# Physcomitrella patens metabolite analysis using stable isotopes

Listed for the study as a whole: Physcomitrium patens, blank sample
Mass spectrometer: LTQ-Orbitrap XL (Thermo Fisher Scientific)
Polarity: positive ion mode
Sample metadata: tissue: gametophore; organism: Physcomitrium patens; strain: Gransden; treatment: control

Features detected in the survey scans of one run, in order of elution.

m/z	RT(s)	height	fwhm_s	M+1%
393.286	2368	5.4e4	16	22
357.246	2368	5.0e4	55	-
376.260	2368	3.1e4	19	27
421.317	2368	2.3e4	16	27
317.211	2368	2.2e4	16	-
257.190	2371	3.3e4	16	21
275.201	2376	7.6e4	16	19
637.379	2395	8.9e4	11	28
493.337	2395	4.5e4	13	22
475.327	2395	3.1e4	13	26
390.303	2398	6.5e4	184	-
404.319	2398	6.4e4	215	26
478.293	2398	5.2e4	13	26
978.615	2401	3.7e4	136	57
638.439	2409	8.2e4	32	31
288.253	2414	1.3e5	16	14
359.261	2417	7.6e4	347	-
376.288	2417	5.2e4	215	-
1156.386	2417	4.8e4	38	-
1156.135	2417	1.9e4	36	-
1157.138	2419	4.6e4	38	-
275.201	2419	1.9e4	13	-
1156.888	2424	6.1e4	41	17
1156.637	2427	6.8e4	36	22
734.441	2427	4.3e4	13	40
1157.389	2427	2.8e4	39	-
343.266	2429	1.8e5	218	19
790.523	2437	5.5e4	63	43
482.324	2437	2.0e4	15	-
119.086	2439	1.0e5	9	-
526.292	2439	4.5e4	21	26
531.275	2442	1.1e5	11	34
281.139	2442	1.1e5	13	16
397.201	2442	8.1e4	11	21
499.281	2442	7.3e4	11	30
295.118	2442	6.1e4	11	20
488.301	2442	5.8e4	18	27
247.596	2442	3.4e4	16	29
485.265	2442	2.2e4	16	28
299.149	2444	1.4e5	13	15
